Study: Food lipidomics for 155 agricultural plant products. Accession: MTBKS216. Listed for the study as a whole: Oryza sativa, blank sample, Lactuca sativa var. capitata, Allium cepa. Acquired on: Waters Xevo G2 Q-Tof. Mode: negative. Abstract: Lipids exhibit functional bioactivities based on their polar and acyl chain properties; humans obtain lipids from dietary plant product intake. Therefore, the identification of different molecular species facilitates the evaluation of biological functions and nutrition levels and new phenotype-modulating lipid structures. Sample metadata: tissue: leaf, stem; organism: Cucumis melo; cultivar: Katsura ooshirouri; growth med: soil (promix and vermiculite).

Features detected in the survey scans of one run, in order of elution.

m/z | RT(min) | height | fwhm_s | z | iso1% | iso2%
136.0473 | 12.26 | 2.2e2 | 2 | - | - | -
182.8394 | 12.26 | 2.6e2 | 2 | - | - | -
162.8956 | 12.26 | 2.5e2 | 2 | - | - | -
146.9642 | 12.27 | 5.9e2 | 5 | - | - | -
144.8811 | 12.27 | 4.1e2 | 4 | - | - | -
106.0419 | 12.27 | 2.0e2 | 2 | - | - | -
121.0368 | 12.27 | 2.2e2 | 2 | - | - | -
756.4403 | 12.28 | 2.7e2 | 4 | - | - | -
130.0399 | 12.28 | 3.1e2 | 2 | - | - | -
142.8803 | 12.28 | 2.1e2 | 3 | - | - | -
195.8146 | 12.28 | 3.9e2 | 3 | - | - | -
243.9528 | 12.28 | 3.6e2 | 1 | - | - | -
691.4364 | 12.29 | 4.1e2 | 4 | - | - | -
137.0045 | 12.29 | 2.3e2 | 2 | - | - | -
127.0501 | 12.29 | 3.8e2 | 2 | - | - | -
231.9335 | 12.29 | 2.7e2 | 2 | - | - | -
322.7134 | 12.30 | 3.7e2 | 6 | - | - | -
144.8858 | 12.31 | 3.6e2 | 3 | - | - | -
123.0552 | 12.31 | 2.9e2 | 1 | - | - | -
134.0325 | 12.31 | 2.4e2 | 2 | - | - | -
492.1087 | 12.31 | 2.4e2 | 2 | - | - | -
300.2059 | 12.31 | 2.1e2 | 2 | - | - | -
670.4648 | 12.32 | 7.1e2 | 2 | - | - | -
134.0381 | 12.32 | 3.4e2 | 3 | - | - | -
732.4404 | 12.32 | 2.2e2 | 3 | - | - | -
951.5079 | 12.32 | 2.0e2 | 2 | - | - | -
938.5225 | 12.32 | 2.0e2 | 2 | - | - | -
199.8046 | 12.33 | 3.3e2 | 5 | - | - | -
136.0515 | 12.33 | 2.4e2 | 2 | - | - | -
344.1855 | 12.33 | 2.0e2 | 2 | - | - | -
697.4728 | 12.33 | 3.9e2 | 1 | - | - | -
187.9435 | 12.33 | 2.3e2 | 3 | - | - | -
146.9671 | 12.34 | 4.5e2 | 8 | - | - | -
142.8848 | 12.34 | 3.3e2 | 3 | - | - | -
148.0548 | 12.34 | 2.7e2 | 2 | - | - | -
937.5426 | 12.34 | 2.0e2 | 3 | - | - | -
159.8961 | 12.34 | 2.0e2 | 2 | - | - | -
221.8420 | 12.35 | 2.8e2 | 4 | - | - | -
134.0353 | 12.35 | 2.4e2 | 3 | - | - | -
127.0489 | 12.35 | 2.0e2 | 2 | - | - | -
695.4574 | 12.35 | 6.2e2 | 3 | - | - | -
195.8117 | 12.35 | 5.6e2 | 4 | - | - | -
320.7162 | 12.35 | 3.5e2 | 2 | - | - | -
670.4502 | 12.36 | 4.3e2 | 8 | - | - | -
754.4178 | 12.36 | 3.4e2 | 2 | - | - | -
257.8193 | 12.37 | 2.6e2 | 3 | - | - | -
939.5568 | 12.37 | 2.4e2 | 2 | - | - | -
756.4533 | 12.37 | 2.7e2 | 2 | - | - | -
693.4477 | 12.38 | 5.6e2 | 3 | - | - | -
123.0576 | 12.38 | 3.9e2 | 1 | - | - | -
672.4748 | 12.39 | 3.0e2 | 2 | - | - | -
119.9466 | 12.39 | 2.1e2 | 2 | - | - | -
320.7136 | 12.39 | 3.7e2 | 3 | - | - | -
695.4686 | 12.39 | 3.2e2 | 2 | - | - | -
199.8084 | 12.39 | 2.4e2 | 3 | - | - | -
243.9039 | 12.40 | 2.9e2 | 5 | - | - | -
124.0525 | 12.40 | 2.2e2 | 2 | - | - | -
938.5368 | 12.41 | 4.8e2 | 3 | - | - | -
320.7194 | 12.41 | 3.7e2 | 3 | - | - | -
756.4521 | 12.41 | 2.6e2 | 2 | - | - | -
697.4731 | 12.42 | 5.2e2 | 2 | - | - | -
219.8439 | 12.42 | 5.0e2 | 3 | - | - | -
243.9528 | 12.42 | 2.5e2 | 2 | - | - | -
696.4684 | 12.42 | 2.3e2 | 2 | - | - | -
322.7181 | 12.42 | 5.8e2 | 2 | - | - | -
671.4705 | 12.43 | 4.9e2 | 3 | - | - | -
299.2030 | 12.43 | 4.9e2 | 4 | - | - | -
142.8844 | 12.43 | 3.6e2 | 4 | - | - | -
146.9708 | 12.43 | 3.1e2 | 2 | - | - | -
182.8420 | 12.43 | 2.6e2 | 4 | - | - | -
937.5283 | 12.44 | 5.9e2 | 2 | - | - | -
107.0285 | 12.44 | 2.6e2 | 2 | - | - | -
197.8082 | 12.45 | 5.6e2 | 5 | - | - | -
694.4455 | 12.45 | 2.7e2 | 4 | - | - | -
160.8951 | 12.45 | 2.2e2 | 1 | - | - | -
146.9680 | 12.46 | 4.3e2 | 4 | - | - | -
693.4539 | 12.46 | 4.9e2 | 4 | 1 | 65 | -
134.9000 | 12.46 | 2.5e2 | 2 | - | - | -
755.4374 | 12.46 | 2.4e2 | 3 | - | - | -
243.9008 | 12.47 | 2.5e2 | 1 | - | - | -
692.4365 | 12.48 | 2.3e2 | 10 | - | - | -
124.0508 | 12.48 | 2.2e2 | 2 | - | - | -
255.8238 | 12.49 | 2.6e2 | 2 | - | - | -
732.4396 | 12.49 | 2.2e2 | 2 | - | - | -
672.4722 | 12.49 | 2.0e2 | 2 | - | - | -
182.8628 | 12.49 | 2.7e2 | 2 | - | - | -
148.0474 | 12.49 | 2.7e2 | 1 | - | - | -
756.4575 | 12.49 | 2.4e2 | 4 | - | - | -
137.0380 | 12.50 | 2.5e2 | 2 | - | - | -
219.8460 | 12.50 | 2.9e2 | 2 | - | - | -
320.7169 | 12.50 | 4.1e2 | 3 | - | - | -
318.7169 | 12.50 | 2.2e2 | 2 | - | - | -
299.2042 | 12.51 | 4.2e2 | 4 | - | - | -
106.0418 | 12.51 | 3.2e2 | 2 | - | - | -
257.8161 | 12.51 | 2.9e2 | 2 | - | - | -
123.0603 | 12.51 | 2.6e2 | 4 | - | - | -
322.7139 | 12.52 | 3.4e2 | 3 | - | - | -
101.9349 | 12.52 | 3.0e2 | 3 | - | - | -
691.4331 | 12.53 | 3.8e2 | 5 | - | - | -
221.8417 | 12.53 | 2.3e2 | 5 | - | - | -
755.4421 | 12.53 | 2.0e2 | 2 | - | - | -
159.9788 | 12.53 | 2.1e2 | 3 | - | - | -
182.8407 | 12.53 | 2.0e2 | 1 | - | - | -
130.0386 | 12.54 | 2.3e2 | 2 | - | - | -
197.8093 | 12.54 | 5.8e2 | 4 | - | - | -
693.4461 | 12.55 | 5.5e2 | 9 | - | - | -
187.9404 | 12.55 | 4.6e2 | 2 | - | - | -
121.0415 | 12.55 | 2.7e2 | 1 | - | - | -
697.4885 | 12.55 | 2.2e2 | 4 | - | - | -
199.8042 | 12.55 | 2.0e2 | 3 | - | - | -
130.0458 | 12.56 | 3.6e2 | 1 | - | - | -
110.0368 | 12.56 | 2.3e2 | 2 | - | - | -
144.8825 | 12.57 | 4.3e2 | 2 | - | - | -
219.8445 | 12.57 | 3.0e2 | 2 | - | - | -
124.0547 | 12.57 | 2.6e2 | 5 | - | - | -
106.0429 | 12.58 | 3.2e2 | 2 | - | - | -
195.8106 | 12.58 | 3.1e2 | 3 | - | - | -
142.8834 | 12.58 | 3.0e2 | 2 | - | - | -
672.4692 | 12.58 | 2.3e2 | 3 | - | - | -
146.9671 | 12.58 | 5.9e2 | 12 | - | - | -
691.4365 | 12.58 | 4.5e2 | 2 | - | - | -
133.0419 | 12.59 | 2.6e2 | 2 | - | - | -
243.9005 | 12.59 | 1.9e2 | 3 | - | - | -
130.0430 | 12.59 | 1.9e2 | 2 | - | - | -
197.8083 | 12.60 | 4.3e2 | 2 | - | - | -
754.4341 | 12.60 | 3.2e2 | 3 | - | - | -
693.4562 | 12.60 | 6.5e2 | 3 | - | - | -
219.8476 | 12.61 | 2.6e2 | 2 | - | - | -
670.4524 | 12.62 | 6.6e2 | 4 | - | - | -
320.7148 | 12.62 | 4.4e2 | 2 | - | - | -
148.0527 | 12.62 | 3.8e2 | 2 | - | - | -
127.0505 | 12.63 | 2.1e2 | 4 | - | - | -
322.7127 | 12.63 | 3.9e2 | 5 | - | - | -
195.8129 | 12.63 | 2.9e2 | 2 | - | - | -
255.8249 | 12.63 | 2.2e2 | 2 | - | - | -
137.0121 | 12.65 | 2.8e2 | 2 | - | - | -
187.9387 | 12.65 | 2.2e2 | 5 | - | - | -
144.8798 | 12.65 | 3.2e2 | 2 | - | - | -
144.8834 | 12.66 | 3.6e2 | 7 | - | - | -
123.0568 | 12.66 | 3.1e2 | 4 | - | - | -
320.7144 | 12.66 | 2.3e2 | 4 | - | - | -
672.4593 | 12.67 | 4.5e2 | 5 | - | - | -
134.8986 | 12.67 | 3.6e2 | 2 | - | - | -
324.7064 | 12.68 | 4.0e2 | 3 | - | - | -
755.4158 | 12.68 | 2.5e2 | 2 | - | - | -
231.9371 | 12.68 | 2.8e2 | 2 | - | - | -
127.0532 | 12.68 | 2.0e2 | 3 | - | - | -
195.8144 | 12.69 | 3.1e2 | 3 | - | - | -
134.0400 | 12.69 | 2.2e2 | 2 | - | - | -
146.8816 | 12.69 | 2.0e2 | 4 | - | - | -
187.9431 | 12.69 | 1.9e2 | 3 | - | - | -
697.4774 | 12.70 | 3.7e2 | 7 | - | - | -
142.8824 | 12.70 | 4.2e2 | 2 | - | - | -
670.4520 | 12.70 | 5.9e2 | 4 | - | - | -
107.0237 | 12.70 | 2.1e2 | 2 | - | - | -
322.7173 | 12.71 | 4.1e2 | 4 | - | - | -
174.9581 | 12.71 | 2.5e2 | 1 | - | - | -
231.9284 | 12.71 | 1.9e2 | 3 | - | - | -
691.4270 | 12.72 | 5.2e2 | 2 | - | - | -
219.8489 | 12.72 | 5.0e2 | 5 | - | - | -
672.4749 | 12.72 | 2.6e2 | 2 | - | - | -
255.8261 | 12.72 | 2.4e2 | 2 | - | - | -
694.4451 | 12.72 | 3.0e2 | 2 | - | - | -
695.4653 | 12.73 | 6.7e2 | 8 | - | - | -
693.4475 | 12.73 | 6.4e2 | 6 | - | - | -
430.6273 | 12.73 | 2.7e2 | 1 | - | - | -
221.8406 | 12.74 | 3.8e2 | 2 | - | - | -
134.0367 | 12.74 | 2.4e2 | 2 | - | - | -
320.7193 | 12.74 | 3.6e2 | 2 | - | - | -
197.8112 | 12.75 | 2.9e2 | 7 | - | - | -
692.4324 | 12.75 | 3.1e2 | 5 | - | - | -
110.0463 | 12.76 | 2.2e2 | 2 | - | - | -
322.7214 | 12.77 | 6.3e2 | 3 | - | - | -
263.8928 | 12.77 | 2.9e2 | 1 | - | - | -
756.4359 | 12.77 | 2.6e2 | 3 | - | - | -
137.0110 | 12.77 | 2.5e2 | 1 | - | - | -
693.4567 | 12.78 | 4.9e2 | 2 | - | - | -
106.0421 | 12.78 | 3.9e2 | 2 | - | - | -
197.8044 | 12.78 | 3.8e2 | 2 | - | - | -
121.0410 | 12.78 | 2.7e2 | 3 | - | - | -
694.4547 | 12.78 | 4.0e2 | 2 | - | - | -
187.9433 | 12.80 | 3.5e2 | 1 | - | - | -
141.8684 | 12.80 | 1.9e2 | 1 | - | - | -
122.0350 | 12.80 | 2.2e2 | 2 | - | - | -
691.4361 | 12.80 | 5.6e2 | 6 | - | - | -
696.4601 | 12.81 | 2.6e2 | 3 | - | - | -
191.8594 | 12.81 | 1.9e2 | 3 | - | - | -
245.8978 | 12.82 | 5.9e2 | 2 | - | - | -
110.0405 | 12.82 | 2.0e2 | 2 | - | - | -
693.4518 | 12.83 | 6.1e2 | 2 | - | - | -
101.9366 | 12.83 | 2.3e2 | 2 | - | - | -
221.8434 | 12.83 | 4.6e2 | 4 | - | - | -
174.9556 | 12.83 | 2.0e2 | 2 | - | - | -
670.4535 | 12.83 | 6.9e2 | 9 | - | - | -
100.9325 | 12.83 | 6.7e2 | 4 | - | - | -
216.8829 | 12.83 | 3.8e2 | 3 | - | - | -
148.0515 | 12.84 | 2.0e2 | 4 | - | - | -
243.9011 | 12.85 | 4.7e2 | 9 | - | - | -
160.8439 | 12.85 | 3.5e2 | 2 | - | - | -
130.0432 | 12.85 | 2.1e2 | 2 | - | - | -
299.2079 | 12.85 | 1.9e2 | 2 | - | - | -
695.4633 | 12.86 | 5.7e2 | 2 | - | - | -
158.9818 | 12.86 | 3.6e2 | 1 | - | - | -
692.4428 | 12.86 | 2.6e2 | 3 | - | - | -
134.0393 | 12.87 | 2.1e2 | 4 | - | - | -
187.9407 | 12.88 | 3.3e2 | 2 | - | - | -
691.4403 | 12.88 | 4.3e2 | 6 | - | - | -
187.8614 | 12.88 | 3.6e2 | 1 | - | - | -
694.4482 | 12.88 | 3.5e2 | 4 | - | - | -
141.8706 | 12.88 | 2.8e2 | 1 | - | - | -
148.0499 | 12.88 | 2.0e2 | 1 | - | - | -
261.8964 | 12.90 | 6.2e2 | 1 | - | - | -
221.8434 | 12.90 | 3.5e2 | 2 | - | - | -
144.8814 | 12.90 | 2.8e2 | 6 | - | - | -
162.8403 | 12.90 | 2.6e2 | 1 | - | - | -
320.7157 | 12.91 | 4.1e2 | 2 | - | - | -
672.4789 | 12.92 | 3.5e2 | 2 | - | - | -
123.0561 | 12.92 | 2.6e2 | 2 | - | - | -
304.9158 | 12.92 | 2.0e2 | 2 | - | - | -
121.0396 | 12.92 | 2.3e2 | 2 | - | - | -
695.4796 | 12.93 | 3.3e2 | 2 | - | - | -
693.4470 | 12.94 | 4.7e2 | 2 | - | - | -
188.9746 | 12.94 | 2.0e2 | 3 | - | - | -
146.9660 | 12.94 | 6.4e2 | 1 | - | - | -
100.9357 | 12.94 | 3.1e2 | 3 | - | - | -
158.9756 | 12.94 | 6.7e2 | 1 | - | - | -
672.4642 | 12.94 | 4.2e2 | 2 | - | - | -
819.5226 | 12.94 | 3.1e2 | 2 | - | - | -
219.8431 | 12.94 | 3.0e2 | 2 | - | - | -
136.0539 | 12.95 | 3.2e2 | 3 | - | - | -
322.7186 | 12.95 | 3.7e2 | 2 | - | - | -
124.0533 | 12.95 | 2.3e2 | 3 | - | - | -
255.8273 | 12.96 | 4.0e2 | 1 | - | - | -
322.7140 | 12.96 | 6.2e2 | 5 | - | - | -
695.4661 | 12.96 | 4.0e2 | 3 | - | - | -
691.4325 | 12.96 | 2.6e2 | 3 | - | - | -
191.9454 | 12.97 | 2.8e2 | 2 | - | - | -
106.0418 | 12.97 | 2.4e2 | 2 | - | - | -
304.9154 | 12.98 | 2.9e2 | 2 | - | - | -
162.8380 | 12.98 | 2.8e2 | 2 | - | - | -
320.7197 | 13.00 | 3.5e2 | 5 | - | - | -
672.4742 | 13.00 | 3.5e2 | 1 | - | - | -
189.8614 | 13.00 | 2.2e2 | 3 | - | - | -
188.9746 | 13.00 | 4.0e2 | 1 | - | - | -
216.8840 | 13.00 | 2.4e2 | 2 | - | - | -
158.9747 | 13.00 | 2.3e2 | 2 | - | - | -
146.9639 | 13.01 | 6.4e2 | 2 | - | - | -
123.0573 | 13.01 | 3.5e2 | 2 | - | - | -
142.8837 | 13.01 | 3.2e2 | 4 | - | - | -
694.4646 | 13.02 | 2.6e2 | 1 | - | - | -
187.8591 | 13.03 | 4.9e2 | 2 | - | - | -
121.0384 | 13.03 | 4.2e2 | 2 | - | - | -
255.8205 | 13.03 | 3.2e2 | 4 | - | - | -
148.0541 | 13.03 | 2.3e2 | 2 | - | - | -
162.8398 | 13.03 | 3.0e2 | 6 | - | - | -
221.8430 | 13.03 | 5.3e2 | 3 | - | - | -
671.4593 | 13.03 | 3.8e2 | 5 | - | - | -
304.9136 | 13.04 | 2.3e2 | 1 | - | - | -
162.8444 | 13.04 | 2.0e2 | 3 | - | - | -
134.8673 | 13.04 | 2.3e2 | 5 | - | - | -
134.0364 | 13.05 | 3.5e2 | 2 | - | - | -
670.4643 | 13.05 | 3.8e2 | 2 | 1 | 65 | -
169.8748 | 13.05 | 3.0e2 | 3 | - | - | -
691.4385 | 13.05 | 2.7e2 | 1 | - | - | -
146.9630 | 13.06 | 6.5e2 | 3 | - | - | -
158.9751 | 13.06 | 2.2e2 | 2 | - | - | -
107.0278 | 13.07 | 2.7e2 | 2 | - | - | -
132.8665 | 13.07 | 3.3e2 | 3 | - | - | -
320.7135 | 13.08 | 4.0e2 | 2 | - | - | -
142.8811 | 13.08 | 2.9e2 | 2 | - | - | -
160.8415 | 13.08 | 4.2e2 | 1 | - | - | -
146.9670 | 13.08 | 3.5e2 | 6 | - | - | -
100.9343 | 13.08 | 2.8e2 | 3 | - | - | -
123.0571 | 13.09 | 3.5e2 | 2 | - | - | -
221.8403 | 13.09 | 3.5e2 | 2 | - | - | -
144.8838 | 13.09 | 2.4e2 | 3 | - | - | -
695.4773 | 13.10 | 2.6e2 | 2 | - | - | -
219.8460 | 13.10 | 6.6e2 | 4 | - | - | -
141.8686 | 13.11 | 2.8e2 | 2 | - | - | -
137.0115 | 13.12 | 3.7e2 | 2 | - | - | -
167.8811 | 13.12 | 2.4e2 | 2 | - | - | -
669.4571 | 13.13 | 3.2e2 | 3 | - | - | -
693.4469 | 13.14 | 3.4e2 | 2 | - | - | -
125.8712 | 13.14 | 2.0e2 | 2 | - | - | -
182.8396 | 13.14 | 1.9e2 | 3 | - | - | -
109.0449 | 13.14 | 5.8e2 | 2 | - | - | -
144.8801 | 13.14 | 3.4e2 | 2 | - | - | -
695.4672 | 13.14 | 2.1e2 | 2 | 1 | 38 | -
199.8025 | 13.14 | 2.1e2 | 2 | - | - | -
691.4516 | 13.15 | 2.1e2 | 3 | - | - | -
148.0530 | 13.16 | 2.3e2 | 3 | - | - | -
187.8619 | 13.16 | 4.8e2 | 5 | - | - | -
210.9502 | 13.16 | 2.7e2 | 2 | - | - | -
189.8599 | 13.16 | 2.7e2 | 5 | - | - | -
134.8695 | 13.16 | 3.4e2 | 2 | - | - | -
162.8351 | 13.17 | 3.9e2 | 1 | - | - | -
134.8657 | 13.18 | 2.4e2 | 2 | - | - | -
255.8220 | 13.19 | 2.9e2 | 5 | - | - | -
320.7129 | 13.19 | 3.5e2 | 3 | - | - | -
162.8416 | 13.19 | 3.6e2 | 1 | - | - | -
322.7141 | 13.19 | 3.2e2 | 2 | - | - | -
110.0345 | 13.20 | 3.7e2 | 2 | - | - | -
257.8170 | 13.20 | 2.6e2 | 3 | - | - | -
189.8582 | 13.21 | 3.3e2 | 2 | - | - | -
182.9228 | 13.21 | 2.4e2 | 2 | - | - | -
276.7353 | 13.21 | 2.0e2 | 4 | - | - | -
124.0510 | 13.21 | 4.6e2 | 1 | - | - | -
180.9266 | 13.21 | 3.7e2 | 2 | - | - | -
134.8676 | 13.21 | 6.5e2 | 2 | - | - | -
160.8429 | 13.21 | 2.4e2 | 2 | - | - | -
278.7414 | 13.21 | 1.9e2 | 3 | - | - | -
148.0505 | 13.22 | 2.6e2 | 1 | - | - | -
132.8662 | 13.23 | 4.0e2 | 3 | - | - | -
221.8421 | 13.23 | 3.6e2 | 2 | - | - | -
137.0110 | 13.23 | 2.6e2 | 4 | - | - | -
121.0422 | 13.24 | 2.1e2 | 4 | - | - | -
187.8652 | 13.24 | 3.7e2 | 2 | - | - | -
320.7187 | 13.24 | 3.5e2 | 2 | - | - | -
122.0363 | 13.24 | 1.9e2 | 3 | - | - | -
136.8692 | 13.25 | 5.0e2 | 2 | - | - | -
263.8975 | 13.25 | 3.1e2 | 2 | - | - | -
257.8218 | 13.26 | 2.4e2 | 2 | - | - | -
106.0427 | 13.26 | 2.3e2 | 2 | - | - | -
322.7183 | 13.26 | 3.2e2 | 4 | - | - | -
214.8811 | 13.26 | 1.9e2 | 2 | - | - | -
180.9235 | 13.26 | 3.4e2 | 3 | - | - | -
187.8612 | 13.28 | 3.3e2 | 4 | - | - | -
261.8874 | 13.28 | 3.0e2 | 1 | - | - | -
142.8823 | 13.28 | 1.9e2 | 3 | - | - | -
130.0417 | 13.28 | 2.3e2 | 2 | - | - | -
160.8364 | 13.29 | 4.2e2 | 2 | - | - | -
162.8380 | 13.29 | 3.2e2 | 5 | - | - | -
135.0556 | 13.29 | 2.4e2 | 3 | - | - | -
197.8092 | 13.29 | 5.1e2 | 6 | - | - | -
136.0506 | 13.29 | 3.0e2 | 3 | - | - | -
137.0089 | 13.30 | 2.9e2 | 3 | - | - | -
134.8633 | 13.31 | 3.5e2 | 2 | - | - | -
210.9502 | 13.31 | 3.2e2 | 6 | - | - | -
195.8107 | 13.31 | 3.0e2 | 5 | - | - | -
261.8960 | 13.31 | 1.9e2 | 2 | - | - | -
322.7194 | 13.32 | 3.1e2 | 4 | - | - | -
106.0443 | 13.32 | 2.8e2 | 2 | - | - | -
219.8459 | 13.33 | 5.9e2 | 7 | - | - | -
180.9271 | 13.34 | 3.5e2 | 5 | - | - | -
160.8395 | 13.34 | 3.0e2 | 3 | - | - | -
199.8045 | 13.34 | 2.9e2 | 3 | - | - | -
320.7217 | 13.34 | 2.9e2 | 2 | - | - | -
243.8999 | 13.34 | 2.4e2 | 3 | - | - | -
255.8301 | 13.34 | 2.2e2 | 2 | - | - | -
134.8678 | 13.35 | 6.4e2 | 2 | - | - | -
182.9254 | 13.35 | 3.9e2 | 7 | - | - | -
187.8586 | 13.38 | 5.4e2 | 3 | - | - | -
206.9760 | 13.39 | 2.4e2 | 1 | - | - | -
180.9215 | 13.40 | 5.4e2 | 5 | - | - | -
136.8621 | 13.40 | 2.7e2 | 3 | - | - | -
180.8396 | 13.41 | 6.8e2 | 5 | - | - | -
146.9651 | 13.41 | 2.0e2 | 1 | - | - | -
148.0516 | 13.42 | 2.9e2 | 2 | - | - | -
324.7168 | 13.42 | 2.1e2 | 4 | - | - | -
182.9205 | 13.42 | 3.9e2 | 7 | - | - | -
189.8566 | 13.42 | 3.2e2 | 6 | - | - | -
322.7160 | 13.42 | 2.5e2 | 2 | - | - | -
166.9019 | 13.42 | 1.9e2 | 2 | - | - | -
197.8106 | 13.43 | 5.2e2 | 2 | - | - | -
122.0376 | 13.43 | 1.9e2 | 1 | - | - | -
132.8687 | 13.43 | 6.6e2 | 1 | - | - | -
178.9786 | 13.43 | 3.2e2 | 3 | - | - | -
210.9459 | 13.44 | 3.1e2 | 4 | - | - | -
144.8783 | 13.44 | 2.4e2 | 2 | - | - | -
160.8424 | 13.44 | 3.6e2 | 2 | - | - | -
261.8948 | 13.45 | 2.5e2 | 1 | - | - | -
136.0508 | 13.45 | 2.0e2 | 4 | - | - | -
219.8431 | 13.45 | 5.1e2 | 3 | - | - | -
320.7169 | 13.45 | 4.0e2 | 3 | - | - | -
278.7428 | 13.45 | 1.9e2 | 3 | - | - | -
219.8465 | 13.46 | 6.5e2 | 9 | - | - | -
195.8086 | 13.46 | 4.5e2 | 3 | - | - | -
162.8381 | 13.47 | 4.6e2 | 1 | - | - | -
206.9726 | 13.47 | 3.6e2 | 2 | - | - | -
121.0393 | 13.47 | 3.4e2 | 1 | - | - | -
166.9117 | 13.47 | 2.1e2 | 3 | - | - | -
341.0509 | 13.47 | 1.9e2 | 4 | - | - | -
199.8044 | 13.49 | 2.6e2 | 3 | - | - | -
121.0358 | 13.49 | 2.1e2 | 2 | - | - | -
243.8943 | 13.49 | 2.8e2 | 3 | - | - | -
142.8843 | 13.50 | 2.6e2 | 1 | - | - | -
243.8987 | 13.50 | 3.7e2 | 3 | - | - | -
322.7164 | 13.50 | 3.6e2 | 4 | - | - | -
255.8217 | 13.50 | 2.4e2 | 4 | - | - | -
160.8416 | 13.51 | 3.6e2 | 4 | - | - | -
141.8668 | 13.51 | 1.9e2 | 3 | - | - | -
144.8853 | 13.51 | 3.7e2 | 2 | - | - | -
121.0424 | 13.51 | 2.3e2 | 3 | - | - | -
180.9234 | 13.51 | 6.9e2 | 5 | - | - | -
221.8409 | 13.53 | 3.0e2 | 3 | - | - | -
182.9174 | 13.53 | 2.9e2 | 3 | - | - | -
144.8803 | 13.53 | 2.3e2 | 2 | - | - | -
210.9521 | 13.53 | 2.7e2 | 2 | - | - | -
189.8563 | 13.53 | 2.7e2 | 5 | - | - | -
168.8833 | 13.53 | 2.1e2 | 2 | - | - | -
